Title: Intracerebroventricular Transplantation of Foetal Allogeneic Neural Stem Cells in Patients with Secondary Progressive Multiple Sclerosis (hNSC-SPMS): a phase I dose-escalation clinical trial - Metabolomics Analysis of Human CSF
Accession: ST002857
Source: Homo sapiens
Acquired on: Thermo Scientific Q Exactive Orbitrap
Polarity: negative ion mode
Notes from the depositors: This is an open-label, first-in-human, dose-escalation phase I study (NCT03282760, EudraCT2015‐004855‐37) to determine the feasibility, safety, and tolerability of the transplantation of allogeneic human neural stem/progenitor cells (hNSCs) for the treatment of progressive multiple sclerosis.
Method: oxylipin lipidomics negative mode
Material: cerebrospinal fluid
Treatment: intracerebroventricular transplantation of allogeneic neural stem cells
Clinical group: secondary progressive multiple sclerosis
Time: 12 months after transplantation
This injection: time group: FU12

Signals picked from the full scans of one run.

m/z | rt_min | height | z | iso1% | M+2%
113.0708 | 1.44 | 3.3e5 | - | - | -
140.0707 | 1.44 | 1.2e5 | - | - | -
108.0443 | 1.44 | 6.7e4 | - | - | -
161.8933 | 1.44 | 4.0e4 | - | - | -
241.8922 | 1.44 | 3.1e4 | - | - | -
125.8985 | 1.44 | 2.5e4 | - | - | -
182.0817 | 1.45 | 3.7e4 | - | - | -
140.0820 | 1.45 | 3.0e4 | - | - | -
225.1244 | 1.46 | 3.5e4 | - | - | -
180.9234 | 1.46 | 2.6e4 | - | - | -
205.0980 | 1.46 | 2.6e4 | - | - | -
263.1518 | 1.46 | 2.2e4 | - | - | -
183.0664 | 1.46 | 2.2e4 | - | - | -
222.1247 | 1.46 | 4.7e4 | - | - | -
146.0239 | 1.46 | 3.9e4 | - | - | -
207.1136 | 1.46 | 3.5e4 | - | - | -
446.0854 | 1.46 | 2.2e4 | - | - | -
256.1306 | 1.47 | 2.4e4 | - | - | -
280.9896 | 1.47 | 2.4e4 | - | - | -
303.9114 | 1.48 | 3.5e4 | - | - | -
186.8992 | 1.48 | 3.0e4 | - | - | -
167.0195 | 1.48 | 1.1e5 | - | - | -
327.8622 | 1.48 | 9.8e4 | - | - | -
329.8592 | 1.48 | 9.6e4 | - | - | -
300.9999 | 1.48 | 7.2e4 | - | - | -
403.9723 | 1.48 | 5.9e4 | - | - | -
210.1246 | 1.48 | 3.1e4 | - | - | -
184.0974 | 1.48 | 3.1e4 | - | - | -
172.0973 | 1.48 | 3.0e4 | - | - | -
319.9246 | 1.48 | 2.7e4 | - | - | -
238.1199 | 1.48 | 2.3e4 | - | - | -
283.2647 | 1.48 | 2.2e4 | - | - | -
312.9511 | 1.49 | 2.6e5 | - | - | -
311.9431 | 1.49 | 2.3e5 | 1 | 10 | -
411.9591 | 1.49 | 2.2e5 | 1 | 18 | -
329.9537 | 1.49 | 1.9e5 | 1 | 12 | -
291.8852 | 1.49 | 9.1e4 | - | - | -
146.9225 | 1.49 | 6.7e4 | - | - | -
293.8825 | 1.49 | 5.8e4 | - | - | -
183.1133 | 1.49 | 5.5e4 | - | - | -
315.9490 | 1.49 | 4.8e4 | - | - | -
302.9221 | 1.49 | 4.6e4 | - | - | -
347.9198 | 1.49 | 4.5e4 | - | - | -
337.8911 | 1.49 | 4.5e4 | - | - | -
283.9480 | 1.49 | 4.3e4 | - | - | -
459.9134 | 1.49 | 3.6e4 | - | - | -
339.8879 | 1.49 | 3.5e4 | - | - | -
345.9405 | 1.49 | 3.4e4 | - | - | -
155.0818 | 1.50 | 1.4e5 | - | - | -
357.9487 | 1.50 | 1.1e5 | - | - | -
131.0356 | 1.50 | 9.9e4 | - | - | -
355.9693 | 1.50 | 7.5e4 | - | - | -
479.9706 | 1.50 | 6.0e4 | - | - | -
302.9959 | 1.50 | 5.7e4 | - | - | -
284.9558 | 1.50 | 4.5e4 | - | - | -
328.9951 | 1.50 | 4.1e4 | - | - | -
469.9418 | 1.50 | 3.2e4 | - | - | -
301.9586 | 1.50 | 2.8e4 | - | - | -
447.9180 | 1.50 | 2.7e4 | - | - | -
407.9308 | 1.50 | 2.7e4 | - | - | -
369.9849 | 1.50 | 2.3e4 | - | - | -
314.9474 | 1.50 | 2.3e4 | - | - | -
213.0254 | 1.50 | 2.2e5 | - | - | -
301.9142 | 1.50 | 8.7e4 | - | - | -
146.0814 | 1.50 | 3.7e4 | - | - | -
136.0394 | 1.50 | 2.9e4 | - | - | -
111.0552 | 1.51 | 5.9e4 | - | - | -
255.9530 | 1.51 | 5.5e4 | - | - | -
331.8560 | 1.51 | 3.7e4 | - | - | -
313.9510 | 1.51 | 3.3e4 | - | - | -
357.9657 | 1.51 | 2.9e4 | - | - | -
229.1445 | 1.52 | 2.7e4 | - | - | -
137.0711 | 1.53 | 2.0e5 | - | - | -
152.0821 | 1.53 | 4.2e4 | - | - | -
126.0550 | 1.54 | 1.5e5 | - | - | -
169.0976 | 1.54 | 7.2e4 | - | - | -
234.1249 | 1.54 | 3.6e4 | - | - | -
223.1087 | 1.54 | 2.4e4 | - | - | -
143.0453 | 1.55 | 1.1e5 | - | - | -
146.9224 | 1.55 | 7.4e4 | - | - | -
211.1086 | 1.55 | 2.7e4 | - | - | -
156.9985 | 1.55 | 2.4e4 | - | - | -
127.0866 | 1.56 | 2.0e5 | - | - | -
108.0555 | 1.56 | 2.3e4 | - | - | -
154.9953 | 1.56 | 2.3e4 | - | - | -
774.8239 | 1.57 | 7.0e4 | 2 | 86 | -
168.0659 | 1.59 | 2.5e4 | - | - | -
215.8684 | 1.59 | 2.9e4 | - | - | -
223.1199 | 1.59 | 2.7e4 | - | - | -
238.1198 | 1.59 | 2.6e4 | - | - | -
144.9584 | 1.60 | 8.6e4 | - | - | -
188.9487 | 1.60 | 8.2e4 | - | - | -
164.8354 | 1.60 | 2.8e4 | - | - | -
150.9147 | 1.60 | 2.5e4 | - | - | -
122.0237 | 1.60 | 2.3e4 | - | - | -
252.1357 | 1.60 | 2.3e4 | - | - | -
196.8847 | 1.60 | 2.3e4 | - | - | -
179.0820 | 1.61 | 7.1e4 | - | - | -
775.8265 | 1.61 | 3.4e4 | - | - | -
359.1255 | 1.61 | 2.6e4 | - | - | -
256.1306 | 1.61 | 2.4e4 | - | - | -
134.9869 | 1.61 | 2.3e4 | - | - | -
232.1092 | 1.61 | 3.2e4 | - | - | -
257.1761 | 1.61 | 2.3e4 | - | - | -
165.0662 | 1.63 | 9.7e4 | - | - | -
197.0928 | 1.63 | 6.4e4 | - | - | -
256.1206 | 1.63 | 2.3e4 | - | - | -
102.9475 | 1.63 | 1.1e5 | - | - | -
188.0099 | 1.63 | 9.2e4 | - | - | -
168.1135 | 1.65 | 4.9e4 | - | - | -
255.1353 | 1.65 | 3.3e4 | - | - | -
144.9424 | 1.65 | 2.4e4 | - | - | -
213.0882 | 1.65 | 2.3e4 | - | - | -
189.0024 | 1.65 | 5.9e4 | - | - | -
132.0656 | 1.65 | 2.7e4 | - | - | -
511.1165 | 1.65 | 2.5e4 | - | - | -
141.0660 | 1.66 | 9.4e4 | - | - | -
175.0871 | 1.66 | 2.3e4 | - | - | -
146.9225 | 1.67 | 7.5e4 | - | - | -
152.9037 | 1.67 | 4.0e4 | - | - | -
251.1152 | 1.67 | 3.0e4 | - | - | -
217.8656 | 1.67 | 2.4e4 | - | - | -
205.9357 | 1.67 | 2.4e4 | - | - | -
182.0930 | 1.67 | 8.6e4 | - | - | -
218.9471 | 1.67 | 2.6e4 | - | - | -
105.9346 | 1.67 | 2.5e4 | - | - | -
194.9239 | 1.67 | 2.3e4 | - | - | -
116.0342 | 1.67 | 2.3e4 | - | - | -
235.9262 | 1.68 | 2.2e5 | - | - | -
163.0506 | 1.68 | 2.8e4 | - | - | -
195.0884 | 1.68 | 2.4e4 | - | - | -
183.0770 | 1.69 | 7.0e4 | - | - | -
352.8545 | 1.69 | 4.2e4 | - | - | -
237.0994 | 1.69 | 2.6e4 | - | - | -
188.8996 | 1.69 | 2.5e4 | - | - | -
196.0724 | 1.69 | 2.2e4 | - | - | -
206.0932 | 1.69 | 9.0e4 | - | - | -
307.8564 | 1.69 | 8.8e4 | - | - | -
278.8536 | 1.69 | 4.2e4 | - | - | -
171.0769 | 1.69 | 3.8e4 | - | - | -
218.0934 | 1.69 | 3.7e4 | - | - | -
224.1040 | 1.69 | 3.6e4 | - | - | -
205.0980 | 1.69 | 2.5e4 | - | - | -
250.1200 | 1.69 | 2.5e4 | - | - | -
217.9517 | 1.69 | 2.4e4 | - | - | -
145.9299 | 1.70 | 7.1e4 | - | - | -
195.8105 | 1.70 | 6.1e4 | - | - | -
236.1042 | 1.70 | 4.3e4 | - | - | -
199.8046 | 1.70 | 3.9e4 | - | - | -
193.0978 | 1.70 | 3.9e4 | - | - | -
123.9454 | 1.70 | 3.8e4 | - | - | -
172.0510 | 1.70 | 2.7e4 | - | - | -
209.0667 | 1.70 | 2.3e4 | - | - | -
167.0819 | 1.71 | 1.1e5 | - | - | -
164.8948 | 1.71 | 3.9e4 | - | - | -
191.0821 | 1.71 | 3.6e4 | - | - | -
166.9098 | 1.71 | 2.5e4 | - | - | -
223.1087 | 1.71 | 2.3e4 | - | - | -
149.0712 | 1.71 | 1.5e5 | - | - | -
221.1043 | 1.71 | 6.2e4 | - | - | -
131.0605 | 1.71 | 4.4e4 | - | - | -
177.0664 | 1.71 | 3.6e4 | - | - | -
209.0930 | 1.71 | 3.2e4 | - | - | -
202.1081 | 1.71 | 2.9e4 | - | - | -
104.0422 | 1.71 | 2.7e4 | - | - | -
196.8942 | 1.72 | 4.5e4 | - | - | -
151.0392 | 1.72 | 4.0e4 | - | - | -
240.9110 | 1.72 | 3.6e4 | - | - | -
143.0817 | 1.72 | 3.5e4 | - | - | -
205.0728 | 1.72 | 3.4e4 | - | - | -
204.0776 | 1.72 | 3.3e4 | - | - | -
151.0505 | 1.73 | 1.4e5 | - | - | -
147.0555 | 1.73 | 6.6e4 | - | - | -
157.0611 | 1.73 | 4.4e4 | - | - | -
129.0659 | 1.73 | 4.3e4 | - | - | -
195.0771 | 1.73 | 3.4e4 | - | - | -
225.0317 | 1.73 | 2.6e4 | - | - | -
158.0352 | 1.73 | 2.4e4 | - | - | -
150.0664 | 1.73 | 3.2e5 | - | - | -
208.1089 | 1.73 | 8.1e4 | - | - | -
119.0337 | 1.73 | 7.6e4 | - | - | -
180.0773 | 1.73 | 7.5e4 | - | - | -
247.1202 | 1.73 | 5.3e4 | - | - | -
138.0299 | 1.73 | 3.3e4 | - | - | -
212.1039 | 1.73 | 3.1e4 | - | - | -
176.0460 | 1.73 | 2.9e4 | - | - | -
137.0458 | 1.73 | 2.7e4 | - | - | -
181.0613 | 1.73 | 2.4e4 | - | - | -
125.8985 | 1.73 | 2.3e4 | - | - | -
239.9031 | 1.74 | 8.6e4 | - | - | -
168.0772 | 1.74 | 6.8e4 | - | - | -
156.0658 | 1.74 | 3.7e4 | - | - | -
123.0553 | 1.75 | 2.2e5 | - | - | -
185.0926 | 1.75 | 3.1e4 | - | - | -
191.0568 | 1.75 | 2.9e4 | - | - | -
227.9127 | 1.75 | 2.5e4 | - | - | -
194.0931 | 1.75 | 1.2e5 | - | - | -
105.0446 | 1.75 | 7.4e4 | - | - | -
220.1091 | 1.75 | 6.6e4 | - | - | -
159.8931 | 1.75 | 6.2e4 | - | - | -
